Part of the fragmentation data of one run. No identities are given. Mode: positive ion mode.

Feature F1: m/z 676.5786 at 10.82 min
**top, > 60 %** 676.574
**mid, 5–25 %** 149.135,177.086,209.139,213.080,226.959,265.191,289.204,309.138,317.202,383.378,394.322,395.165,515.206,616.565,631.560,636.577,641.420,641.545,658.635,673.569
**low, ≤ 5 %** 493.796

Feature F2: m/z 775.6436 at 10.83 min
**top, > 60 %** 775.643
**mid, 5–25 %** 167.096,203.132,255.988,283.305,335.230,349.220,357.057,379.164,418.332,424.278,587.454,610.849,700.576,710.932,712.473,723.469,732.985,753.389,773.552
**low, ≤ 5 %** 404.353,604.463

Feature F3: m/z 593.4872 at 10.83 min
**top, > 60 %** 315.194
**mid, 5–25 %** 97.101,126.053,316.199,373.029,486.203,486.964,505.220,511.540,512.026,533.246,549.457,559.548,565.244,590.995,591.280,591.518,593.489

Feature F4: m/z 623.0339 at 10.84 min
**top, > 60 %** 540.002,623.034
**high, 25–60 %** 347.220,393.968,455.990,477.992
**mid, 5–25 %** 125.993,228.912,230.928,262.911,269.944,289.945,331.954,353.955,393.882,415.972,475.993,476.992,478.978,541.019,558.011,620.536

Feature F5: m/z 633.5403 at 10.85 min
**top, > 60 %** 633.541
**high, 25–60 %** 631.516
**mid, 5–25 %** 139.156,195.070,238.919,244.205,265.092,266.201,279.162,319.140,325.206,353.040,407.138,428.982,460.257,499.053,558.225,567.200,573.527,610.356,631.408,631.438

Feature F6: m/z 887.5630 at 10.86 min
**top, > 60 %** 887.569
**mid, 5–25 %** 129.988,230.112,296.184,501.346,533.251,534.320,592.261,593.268,771.436,866.259,885.549,885.637
**low, ≤ 5 %** 198.976,271.098,377.267,459.307,534.258,664.224,818.715,869.538,885.402

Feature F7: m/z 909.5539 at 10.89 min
**top, > 60 %** 909.551
**high, 25–60 %** 907.526
**mid, 5–25 %** 221.077,281.050,284.995,355.078,491.436,516.548,520.304,530.432,539.234,555.236,595.271,606.272,627.244,627.269,628.262,662.989,671.043,845.629,905.548,907.641

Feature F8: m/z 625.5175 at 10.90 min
**top, > 60 %** 347.219,622.026
**high, 25–60 %** 348.218
**mid, 5–25 %** 204.127,224.971,248.917,274.940,310.997,349.225,349.968,353.966,358.948,393.970,416.954,457.969,540.001,540.985,557.984,559.055,622.116,623.044,623.527

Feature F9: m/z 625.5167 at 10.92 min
**top, > 60 %** 347.220,622.031
**mid, 5–25 %** 348.223,349.245,455.991,539.995,623.030,625.522
**low, ≤ 5 %** 332.949,478.991

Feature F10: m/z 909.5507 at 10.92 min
**top, > 60 %** 909.549
**mid, 5–25 %** 539.240,540.241,872.610,906.581
**low, ≤ 5 %** 209.025,334.176,355.068,358.070,363.000,415.025,418.980,483.233,509.266,539.351,553.264,576.267,616.252,663.312,741.449,907.545,907.692

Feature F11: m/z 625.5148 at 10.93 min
**top, > 60 %** 347.216,622.024
**high, 25–60 %** 348.223
**mid, 5–25 %** 235.126,250.908,395.971,477.977,540.005,558.030,623.025,625.514
**low, ≤ 5 %** 236.134,362.074,412.105,475.992

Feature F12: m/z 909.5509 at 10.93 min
**top, > 60 %** 909.548
**mid, 5–25 %** 370.974,539.240,905.565
**low, ≤ 5 %** 126.100,135.087,137.100,138.910,219.093,299.082,304.152,341.022,359.030,429.095,492.069,540.244,545.184,563.064,592.262,601.245,738.487,747.619

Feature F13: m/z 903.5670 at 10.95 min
**top, > 60 %** 591.258,661.309,901.538
**high, 25–60 %** 531.230,592.260,663.304,883.528
**mid, 5–25 %** 239.094,502.908,515.247,560.236,575.273,576.270,593.278,596.847,606.285,662.284,662.313,851.484,884.527,885.566,886.567

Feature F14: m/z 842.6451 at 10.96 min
**top, > 60 %** 842.651
**high, 25–60 %** 840.643
**mid, 5–25 %** 147.065,184.084,250.002,271.256,302.017,302.163,340.244,391.283,547.398,629.462,634.544,728.504,748.915,756.498,761.466,774.577,801.498,822.036,825.576,839.634

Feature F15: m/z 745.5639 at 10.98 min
**top, > 60 %** 745.564
**high, 25–60 %** 633.444
**mid, 5–25 %** 95.087,118.968,130.086,179.106,192.005,195.001,196.007,222.972,341.250,410.295,419.218,476.196,521.306,551.324,551.492,567.073,636.458,679.521,683.627,742.437

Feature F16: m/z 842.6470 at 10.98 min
**top, > 60 %** 842.656
**mid, 5–25 %** 123.117,226.083,241.138,294.993,322.995,333.194,483.527,519.018,562.820,607.041,648.406,706.634,731.446,731.522,779.606,802.879,820.540,821.533,822.526,827.593,840.643

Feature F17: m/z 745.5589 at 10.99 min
**top, > 60 %** 745.556
**high, 25–60 %** 633.435
**mid, 5–25 %** 195.002,521.312,634.440,635.451,676.589
**low, ≤ 5 %** 191.031,329.371,331.168,401.254,419.227,420.211,429.254,477.351,482.092,505.314,522.318,636.461,688.591,704.608,743.466

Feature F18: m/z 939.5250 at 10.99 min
**top, > 60 %** 535.238,813.519,814.543,939.522
**high, 25–60 %** 513.229,529.219,534.229,536.239,539.219,557.214,573.222,617.236,661.230,815.542,835.501
**mid, 5–25 %** 491.233,491.272,492.246,530.219,643.220,816.550,873.117

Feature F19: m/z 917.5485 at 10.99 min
**top, > 60 %** 621.232,639.245,640.243,899.518
**high, 25–60 %** 552.237,553.235,579.219,593.279,594.274,622.236,900.538,917.536
**mid, 5–25 %** 503.233,517.225,533.250,595.230,595.262,607.247,611.256,620.227,641.257,813.542

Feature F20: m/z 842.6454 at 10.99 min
**top, > 60 %** 842.645
**mid, 5–25 %** 317.066,427.181,554.333
**low, ≤ 5 %** 192.003,204.040,235.090,323.225,335.168,351.218,392.280,445.288,521.308,535.312,570.491,629.543,673.493,731.519,750.249,753.497,775.450,841.069

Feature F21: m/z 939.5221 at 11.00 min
**top, > 60 %** 535.238,813.527,939.521
**high, 25–60 %** 513.226,573.215,586.222,617.231,661.232,814.531,835.515
**mid, 5–25 %** 491.259,514.235,529.224,536.254,537.246,557.220,558.225,585.208,602.235,815.546,836.527,837.529

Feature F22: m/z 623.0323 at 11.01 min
**top, > 60 %** 477.981,558.016,623.031
**high, 25–60 %** 347.223,393.973,455.988,457.987,475.993,540.015
**mid, 5–25 %** 152.153,198.147,235.124,243.943,311.966,353.960,391.977,413.978,415.974,437.400,458.982,535.285,541.017

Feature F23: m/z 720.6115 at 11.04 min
**top, > 60 %** 720.605
**mid, 5–25 %** 193.085,195.001,211.060,281.085,331.143,410.194,412.372,422.231,423.309,583.445,635.613,650.485,652.521,655.523,673.451,717.473,717.574,717.818,718.587,718.621,718.732

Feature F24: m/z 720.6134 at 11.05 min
**top, > 60 %** 720.608
**mid, 5–25 %** 120.965,133.102,207.219,239.056,253.077,269.080,305.242,327.131,348.166,411.494,419.226,438.171,456.012,463.282,502.240,551.508,655.523,655.563,699.461,718.474,718.544

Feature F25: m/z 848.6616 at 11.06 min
**top, > 60 %** 846.637,848.652
**mid, 5–25 %** 147.058,242.016,280.109,305.174,324.220,334.204,365.015,379.152,432.981,521.256,521.321,571.409,670.351,673.558,699.487,734.498,735.516,778.645,844.549,845.606

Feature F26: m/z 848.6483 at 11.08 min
**top, > 60 %** 846.659
**mid, 5–25 %** 147.044,180.099,221.081,246.111,266.985,289.157,290.769,301.021,479.359,583.462,661.355,715.497,727.592,735.539,787.585,788.595,802.560,814.532,844.654,845.611,846.019

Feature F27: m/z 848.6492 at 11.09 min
**top, > 60 %** 846.640,848.643
**mid, 5–25 %** 164.149,332.210,354.089,359.056,399.081,605.458,679.364,728.582,735.513,754.497,779.620,787.610,793.508,801.547,802.568,805.043,845.594,845.689,845.758,846.714

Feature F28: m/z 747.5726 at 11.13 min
**top, > 60 %** 747.573
**high, 25–60 %** 745.562
**mid, 5–25 %** 195.000,521.314,633.442,634.446,635.451,745.458
**low, ≤ 5 %** 140.061,349.093,349.193,389.248,459.308,465.032,530.985,551.503,610.498,619.092,637.313,682.282,731.652,744.489

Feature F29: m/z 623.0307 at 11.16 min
**top, > 60 %** 393.971,540.016,623.025
**high, 25–60 %** 373.965,413.978,540.998,558.011
**mid, 5–25 %** 144.940,241.941,248.983,267.945,309.946,329.956,332.937,396.112,411.977,416.147,455.985,475.977,476.004,477.992,539.596

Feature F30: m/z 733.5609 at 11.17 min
**top, > 60 %** 733.559
**high, 25–60 %** 295.191,505.346
**mid, 5–25 %** 155.017,195.010,211.055,249.208,300.255,419.215,435.312,443.173,520.317,539.442,539.487,542.130,562.450,564.493,629.481,648.669,661.540,664.652,731.605

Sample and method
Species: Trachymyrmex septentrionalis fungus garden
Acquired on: maXis
Study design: Fungus garden extracts from Trachymyrmex septentrionalis ant colonies were profiled by LC-MS/MS to test an ion identity networking workflow. The design is observational across colonies, with methanol blanks and a standard mix.
Latitude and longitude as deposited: 34.58 N, 78.45 W
Extract: dichloromethane-methanol 2:1
Method: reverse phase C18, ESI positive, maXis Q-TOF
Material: fungus garden
Project: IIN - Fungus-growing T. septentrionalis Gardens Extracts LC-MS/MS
